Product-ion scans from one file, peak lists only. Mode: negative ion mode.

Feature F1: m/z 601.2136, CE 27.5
     mass     Abund
  59.0125        89
  71.0125        25
  85.0283        31
  89.0231        20
 101.0232        23
 103.0389        52
 113.0235        14
 116.9271         6
 119.0336         8
 187.1121         9
 205.1224        14
 265.0928        95
 453.2127       100
 454.2160        13
 497.2028        20
 515.2125         7
 557.2231        43
 558.2273         7

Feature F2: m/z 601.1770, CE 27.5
     mass     Abund
  59.0124        19
  93.0333        28
 137.0233        28
 149.0234        26
 155.0341        19
 164.0469        25
 175.0027        16
 190.0263        50
 191.0337         9
 205.0500        60
 206.0565         9
 221.0816        10
 223.0606        36
 265.0713        22
 335.0981        15
 541.1558       100
 542.1582        13
 601.1741        12

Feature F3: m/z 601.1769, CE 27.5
     mass     Abund
  59.0125        22
  71.0125         9
  93.0333        59
 137.0233        68
 149.0235        20
 155.0341        25
 164.0470        19
 175.0028        16
 190.0263        50
 191.0334        11
 205.0499        52
 206.0568         9
 223.0606        32
 265.0716        19
 335.0977        14
 541.1558       100
 542.1595        13
 601.1745        27

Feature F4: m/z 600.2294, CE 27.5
     mass     Abund
  59.0125        22
  61.9870       100
  71.0126         7
  85.0282         6
  89.0232         6
 101.0233         5
 103.0389         7
 106.0412         3
 113.0232         4
 119.0341         3
 119.0491         3
 265.0929        19
 289.1440        11
 331.1545         5
 391.1768         3
 433.1843         3
 537.2340        44
 538.2343         6

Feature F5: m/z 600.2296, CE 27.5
     mass     Abund
  59.0125        40
  61.9870       100
  71.0125        15
  73.0281         5
  85.0283         9
  89.0231         8
 101.0230         9
 103.0387        13
 106.0412         4
 113.0231         5
 119.0491         4
 152.0100         4
 265.0927        28
 269.0461         4
 289.1444        15
 331.1544         9
 537.2336        58
 538.2390         7

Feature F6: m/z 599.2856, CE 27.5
     mass     Abund
  59.0125       100
  93.0334         4
 541.3508         4

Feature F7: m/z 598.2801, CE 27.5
     mass     Abund
  58.0284         7
  59.0125        13
  61.9870         6
  71.0125         5
  74.0234        19
  86.0235         8
  99.0552        14
 128.0342        41
 143.0452        52
 146.0240         7
 160.0066        15
 177.0325         5
 179.0454        12
 210.0876        12
 254.0781        14
 272.0886        30
 288.0659        10
 306.0764       100

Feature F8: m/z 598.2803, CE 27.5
     mass     Abund
  58.0284        12
  59.0125        12
  74.0234        24
  86.0235        11
  99.0552        21
 128.0342        65
 135.0553         7
 143.0452        90
 146.0449         9
 153.0657         5
 167.0814         5
 179.0453        22
 210.0877        20
 254.0780        51
 272.0887       100
 273.0921         6
 325.1844         5
 598.2802        31

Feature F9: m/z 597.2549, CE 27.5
     mass     Abund
  59.0125        20
  71.0125        12
  73.0282         5
  74.0234         5
  85.0282        18
 101.0235         4
 103.0388        28
 128.0342        10
 143.0452        14
 161.0598         5
 189.0911         5
 254.0780         5
 272.0886         9
 306.0763        26
 349.1654        16
 363.1814         8
 373.1660         7
 597.2546       100

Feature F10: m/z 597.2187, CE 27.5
     mass     Abund
  59.0125        27
  71.0125        13
  85.0282         6
  87.0074         7
 101.0233         7
 119.0492         6
 121.0286        13
 151.0031         6
 177.0912         7
 190.0265         7
 205.0497         7
 231.1021        10
 247.1332        13
 273.1493         8
 305.1742        15
 349.1653       100
 350.1681        11
 417.1914        15

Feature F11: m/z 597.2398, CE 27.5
     mass     Abund
  59.0125        74
  71.0125        61
  85.0282        30
  89.0232        41
 101.0232        34
 109.0284        35
 121.0648        51
 123.0439        29
 137.0596        34
 151.0390        42
 165.0549       100
 167.0344        31
 181.0499        42
 253.1087        44
 281.1022        37
 297.0989        41
 401.1809        42
 597.2465        29

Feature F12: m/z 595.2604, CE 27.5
     mass     Abund
  57.0333         3
  59.0125        34
  61.9869         2
  71.0125        25
  85.0282        11
  89.0231        17
 101.0232        11
 103.0389        24
 113.0232         7
 119.0338         8
 167.1069         7
 176.0106         3
 191.0341         4
 265.0928         7
 329.1606         2
 347.1710         8
 551.3062         2
 595.2604       100

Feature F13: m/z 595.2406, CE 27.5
     mass     Abund
  59.0125        26
  61.9870        19
  71.0125         7
  85.0282         5
 101.0231         4
 103.0388         3
 113.0234         3
 121.0283         3
 145.0285         3
 149.0235         2
 174.0313        18
 190.0263         4
 204.0119         4
 205.0496         5
 206.0215        12
 229.0865       100
 230.0898         7
 523.2191         3

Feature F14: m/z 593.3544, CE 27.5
     mass     Abund
  59.0125       100
  61.9870        31
  71.0125        22
  83.9900        13
  85.0282        13
  89.0232         7
 101.0234        10
 103.0388         9
 113.0235        10
 175.0028        12
 190.0263        28
 204.0117        29
 205.0498        25
 223.0605         7
 285.0762        12
 489.3432        32
 507.3539        13
 550.1378        12

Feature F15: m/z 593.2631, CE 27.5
     mass     Abund
  59.0125        10
  71.0125         6
  78.9846         4
  79.9560        34
  80.9639        52
  94.9796        13
 122.9747         4
 148.9904         5
 152.9852         6
 164.9853         9
 174.0313         5
 175.0391        14
 225.0069        19
 227.0709         7
 245.0814        34
 263.0920         4
 299.0433         4
 593.2621       100

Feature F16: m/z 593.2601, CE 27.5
     mass     Abund
  59.0125         9
  71.0125         8
  73.0281         4
  85.0281         5
 101.0232         4
 119.0127         6
 121.0282         4
 147.0079         5
 149.0234        17
 164.0469        16
 175.0028        34
 190.0263        90
 191.0307         5
 205.0499        89
 206.0534         5
 223.0605        26
 285.0412         4
 593.2595       100

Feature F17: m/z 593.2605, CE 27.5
     mass     Abund
  59.0125        25
  61.9870         9
  71.0125         8
  85.0282         4
 101.0234         5
 119.0126         5
 121.0284         4
 147.0080         4
 149.0235        14
 164.0469        14
 175.0029        32
 190.0264        80
 191.0305         5
 205.0500        81
 206.0540         5
 223.0606        19
 285.0723         4
 593.2596       100

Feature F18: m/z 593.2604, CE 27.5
     mass     Abund
  59.0125        18
  61.9870         7
  71.0125        11
  85.0282         7
 101.0232         7
 119.0127         6
 147.0077         5
 149.0234        15
 163.0392         5
 164.0469        14
 175.0027        33
 190.0263        90
 191.0317         5
 205.0499        84
 206.0536         6
 223.0607        19
 285.0401         7
 593.2592       100

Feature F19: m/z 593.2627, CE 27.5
     mass     Abund
  59.0125        11
  71.0126         5
 149.0234         8
 164.0469         7
 175.0028        19
 190.0263        51
 205.0499        49
 206.0533         4
 223.0603         6
 268.0375        72
 269.0409        62
 270.0430        54
 283.0609       100
 284.0643        92
 285.0415         4
 285.0667        89
 286.0693         4
 593.2584        54

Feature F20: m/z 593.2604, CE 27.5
     mass     Abund
  65.0019         5
 107.0127         6
 149.0234         4
 151.0027        18
 164.0105        13
 175.0027         8
 175.0756         4
 190.0263        19
 196.0005         8
 205.0499        18
 223.0602         5
 241.0867         6
 243.0657         4
 270.0530        10
 285.0765       100
 286.0801         9
 327.0872         4
 593.2634        14

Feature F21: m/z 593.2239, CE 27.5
     mass     Abund
  59.0125        70
  61.9870         4
  71.0125         4
 164.0466         2
 174.0313        10
 175.0030         4
 175.0392         3
 190.0263        13
 205.0501        12
 206.0211         5
 223.0608         3
 227.0705         5
 245.0815       100
 246.0852         7
 285.0403         4
 489.3425         3

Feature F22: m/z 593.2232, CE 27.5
     mass     Abund
  59.0125       100
  71.0125        59
  73.0282        52
  83.0125        18
  85.0282        15
  89.0232        20
 101.0232        54
 113.0233        27
 119.0339         9
 161.0447        12
 205.0501         9
 220.0739         9
 235.0969         8
 284.0326        11
 285.0398        26
 311.0912        11
 371.1497        59
 533.2001        10

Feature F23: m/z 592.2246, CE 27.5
     mass     Abund
  59.0125         8
  61.9870       100
  71.0125         5
  85.0281         2
 101.0232         3
 367.1758         5
 533.2594         7
 551.2698         3

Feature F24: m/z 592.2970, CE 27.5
     mass     Abund
  61.9870       100
 245.0815         5
 270.0408         4

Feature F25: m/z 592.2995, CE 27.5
     mass     Abund
  59.0125         3
  61.9870       100
  78.9577         6
 175.0392         6
 187.0394         3
 201.0546         3
 227.0709         7
 245.0817        14
 263.0922         3

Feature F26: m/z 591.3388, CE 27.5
     mass     Abund
  59.0125       100
  61.9870        16
  71.0125        20
  73.0281         7
  83.0124         6
  85.0282        11
  89.0230         4
  93.0334         7
 101.0231        16
 113.0232        10
 137.0234        11
 161.0444         6
 268.0374         9
 283.0609        15
 487.3276        42
 488.3290         5
 505.3380        23
 547.3143         4

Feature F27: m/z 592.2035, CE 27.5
     mass     Abund
  59.0125         5
  61.9870       100
  67.0175         2
 485.2184         8
 529.2079         7

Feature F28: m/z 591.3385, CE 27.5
     mass     Abund
  57.0331         4
  59.0125       100
  61.9869         6
  71.0125        15
  73.0280         4
  83.0125         3
  85.0282         7
  89.0231         5
 101.0230         9
 113.0233         9
 116.9273         5
 161.0442         4
 268.0385         6
 283.0604        10
 487.3277        26
 488.3302         6
 505.3384        11
 513.2087         6

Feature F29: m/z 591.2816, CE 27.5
     mass     Abund
  59.0125       100
  61.9870        11
 101.0595         2
 268.0371         2
 283.0608         4
 487.2704         6
 547.2802         4
 591.2748         3

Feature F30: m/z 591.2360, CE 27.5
     mass     Abund
  59.0124        66
  61.9871        60
  66.0067        59
  71.0159       100
  88.8623        51
 129.0807        58
 403.7066        54
 469.3150        61
 488.1544        58
 532.8961        67

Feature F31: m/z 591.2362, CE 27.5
     mass     Abund
  50.0437        21
  59.0125        99
  61.9870       100
  71.0134        46
  78.9574        29
  82.0896        18
 133.0488        19
 216.0968        19
 224.7820        21
 265.7484        18
 268.0370        54
 283.0596        47
 374.3647        19
 591.2370        24

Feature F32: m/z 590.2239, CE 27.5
     mass     Abund
  59.0125        41
  60.0159         5
  61.0168         4
  61.9870       100
  71.0125         2
 171.1014         5
 253.0934         6
 275.2011         3
 276.2044         4
 293.2122        13
 294.2155        11

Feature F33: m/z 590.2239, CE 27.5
     mass     Abund
  59.0125         7
  61.9870       100

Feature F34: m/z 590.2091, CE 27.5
     mass     Abund
  59.0125         4
  61.9870       100
  71.0125         2
 255.0296         2
 285.0405         2

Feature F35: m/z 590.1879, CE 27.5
     mass     Abund
  59.0125         6
  61.9870       100
  85.0282         6
 160.0394         5
 483.2028         4
 527.1923         5

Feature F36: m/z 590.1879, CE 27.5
     mass     Abund
  59.0125        43
  61.9870       100
  67.0175        15
  68.9968        11
  71.0125        10
  72.9918         5
  79.9560         5
  80.9637        19
  85.0282        26
  94.9797         5
 101.0230         4
 101.0596        12
 225.0070         6
 268.0375         7
 283.0606         6
 394.1932         4
 483.2018        81
 484.2058        12

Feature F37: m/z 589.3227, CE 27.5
     mass     Abund
  59.0125        44
  61.9870        77
  71.0125        13
  72.9918         8
  80.9638         6
  83.0126         6
  85.0281         5
  89.0232         5
 101.0231         9
 101.0595        19
 111.0076        18
 195.1385         6
 209.1175         9
 253.0931        35
 275.2007         8
 293.2121       100
 294.2153         9
 545.2661         7

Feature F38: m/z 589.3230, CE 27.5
     mass     Abund
  59.0125        32
  61.9871        10
  71.0125         7
  71.0488         2
  85.0281         2
  89.0232         6
 101.0234         6
 113.0234         4
 161.0445         3
 209.1177         6
 235.1702        19
 253.0924        26
 259.0982         2
 275.2017        25
 276.2041         2
 293.2122       100
 294.2156         9

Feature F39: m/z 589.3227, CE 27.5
     mass     Abund
  57.0333        27
  59.0125        50
  61.9870        21
  71.0126        11
  72.9917        23
  85.0284        11
  85.0648        16
 101.0596        39
 143.1068        15
 195.1742        15
 281.2491        11
 297.2788         6
 341.2693       100
 342.2722        11
 393.1919        16
 515.2662         7
 543.2598        17
 545.2690        24

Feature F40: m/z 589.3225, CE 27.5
     mass     Abund
  59.0125        10
  71.0125         7
  73.0281         8
  75.0074       100
  83.0489        43
  89.0230         4
  97.0647         4
 101.0596        35
 399.2898         3
 457.3313         5
 458.3356         3
 459.3391         5
 471.3475         4
 483.3478         7
 501.3586         3
 531.3686        93
 532.3721        11
 541.3801        10

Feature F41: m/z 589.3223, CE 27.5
     mass     Abund
  75.0074       100

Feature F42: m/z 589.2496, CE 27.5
     mass     Abund
 123.0441         2
 135.0440        11
 151.0754        47
 163.0754        28
 177.0548        13
 195.0654         3
 203.1070         2
 207.0655         5
 239.1284         7
 247.0972         2
 265.1081        11
 283.1184         7
 297.1342         5
 385.1864       100
 386.1898         9
 589.2505         6

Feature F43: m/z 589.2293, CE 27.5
     mass     Abund
  59.0125       100
  71.0125         5
  85.0281         3
  97.0284         2
 101.0232         3
 101.0596         8
 108.0204         7
 109.0294         3
 113.0232         3
 152.0104         6
 153.0141         3
 411.1465         2
 443.2071         4
 485.2174         4
 501.2168         2
 529.2092         8

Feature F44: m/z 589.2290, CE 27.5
     mass     Abund
  59.0125       100
  61.9870         3
  68.9969         2
  71.0125         8
  72.9919         4
  73.0282         2
  85.0282        10
 101.0231         3
 108.0207         2
 113.0230         4
 119.0495         2
 326.0144         3
 375.1812         4
 467.2093         3
 483.1971         3
 511.1973        18
 512.2034         3
 529.2101         4

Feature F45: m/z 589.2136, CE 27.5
     mass     Abund
  57.0331        10
  59.0125        39
  71.0125        23
  85.0282        19
  89.0232        14
 101.0232        21
 103.0389        38
 113.0233        11
 138.0676        26
 153.0911        63
 193.1223         9
 211.1334        24
 255.1235        90
 265.0925       100
 279.1234        34
 307.1027        14
 333.0825        73
 589.2112         9

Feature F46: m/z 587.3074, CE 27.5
     mass     Abund
  59.0125       100
  61.9870         6
  71.0125        21
  73.0281         8
  85.0282        10
  89.0231        10
  93.0333        18
 101.0232        11
 113.0232        14
 137.0233        34
 161.0448         7
 295.1048         5
 337.1669         5
 338.1681         5
 339.1714         8
 483.2951        14
 501.3063         6
 543.2352         5

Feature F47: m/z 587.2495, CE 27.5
     mass     Abund
  59.0125       100

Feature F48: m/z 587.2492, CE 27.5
     mass     Abund
  59.0125       100
  73.0282         2

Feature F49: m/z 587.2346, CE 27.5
     mass     Abund
  57.0332         5
  59.0125         7
  71.0125         2
 149.0962         2
 195.1383        24
 241.1441       100
 242.1473         6
 265.1443        18
 319.1030         3

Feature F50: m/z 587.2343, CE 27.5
     mass     Abund
  59.0125        22
  61.9870         9
  71.0124        12
  73.0282         6
  85.0281         8
  93.0331         7
  96.9589        11
 101.0230         9
 103.0389         5
 119.0491         7
 134.0356         5
 137.0230         5
 147.0436         6
 175.0391        58
 245.0813        13
 263.0922       100
 264.0969         8
 587.2360        15

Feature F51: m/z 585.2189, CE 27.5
     mass     Abund
  57.0333         5
  59.0125        22
  61.9870        17
  71.0126         7
  81.0332         4
  83.0125         5
  85.0282         4
  87.0438         4
  89.0231         3
 101.0233         4
 113.0231         4
 166.0260         3
 191.0341         3
 295.1548        12
 337.1656       100
 338.1693        10
 541.2279        22
 542.2340         3

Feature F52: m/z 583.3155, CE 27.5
     mass     Abund
  71.0124         7
  73.0282         2
  78.9846         4
  79.9561         8
  80.9639        58
  85.0281         3
  94.9796        14
 101.0232         3
 106.9795         3
 122.9745         4
 125.0230         3
 134.9747         5
 148.9905         6
 152.9850         5
 164.9857         9
 225.0069        11
 299.0439         3
 583.3151       100

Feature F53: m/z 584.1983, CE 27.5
     mass     Abund
  59.0126         8
  61.9870       100
  71.0125         5
  73.0283         2
 101.0234         2
 106.0414         4
 107.0492         2
 113.0233         2
 229.1600         5
 273.1493        19
 274.1533         2
 287.1671         2
 315.1598        26
 417.1920         6
 477.2131        15

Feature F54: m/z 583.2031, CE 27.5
     mass     Abund
  59.0125         9
  71.0126         3
  83.0126         8
 123.0440         6
 179.0341         6
 180.0420         9
 257.0326         8
 272.0563        17
 293.1389         4
 305.1394         5
 335.1498        16
 347.1493         6
 377.1602       100
 378.1635         9
 407.1706        29
 408.1740         3
 476.1194         6
 539.2122         4

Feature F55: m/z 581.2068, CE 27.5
     mass     Abund
  57.0332         2
  59.0125        33
  71.0125        22
  73.0279         2
  85.0282        17
  89.0231        23
  95.0126         2
 101.0232        14
 103.0389        26
 113.0232         8
 119.0338        10
 179.0554         2
 265.0927       100
 266.0961         5
 333.0824        22
 401.1596         5
 521.3341         5
 581.2078        12

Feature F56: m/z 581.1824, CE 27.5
     mass     Abund
  78.9577       100
  96.9587         7
  99.9244        14
 115.9195        33
 116.9272        29
 152.9948        25
 171.0054        15
 172.9539         6
 179.8913        36
 180.8996        27
 196.8942        50
 235.9180         9
 236.9259        27
 281.2489         6
 310.9627         8
 481.2556         7
 490.1425         6
 581.1860        54

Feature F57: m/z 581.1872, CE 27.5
     mass     Abund
  59.0125        20
  71.0126        11
  85.0281         7
 149.0234        31
 150.0312        39
 164.0469        22
 165.0548        22
 175.0029        39
 190.0264        99
 191.0331         8
 195.0656        19
 205.0500       100
 223.0607        20
 367.1031        53
 521.3329        17
 533.1661        83
 534.1711        14
 581.1936         9

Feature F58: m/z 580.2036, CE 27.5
     mass     Abund
  59.0125        93
  61.9870        35
  71.0125        29
  73.0282        16
  85.0281        14
 101.0231        19
 113.0232        10
 119.0491        12
 121.0285        20
 151.0026        16
 203.0713        12
 271.1330        12
 289.1442        23
 491.1922       100
 492.1953        12
 518.2039        18
 535.2198        12
 536.2132        45

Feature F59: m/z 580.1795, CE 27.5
     mass     Abund
  59.0125        10
  61.9870       100
 101.9797         4
 143.9905        10
 580.1791        12

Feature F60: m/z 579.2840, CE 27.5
     mass     Abund
  59.0124         6
  61.9870        21
  71.0125         8
  78.9578        10
  78.9846         7
  79.9560        10
  80.9639        70
  87.0074         4
  94.9796        17
  96.9588        47
 134.9744         5
 148.9902         7
 152.9845         6
 164.9851        14
 225.0068        15
 281.2488        18
 506.3257        12
 579.2832       100

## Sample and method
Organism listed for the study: Citrus trifoliata
Mass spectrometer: Q Exactive
Dataset: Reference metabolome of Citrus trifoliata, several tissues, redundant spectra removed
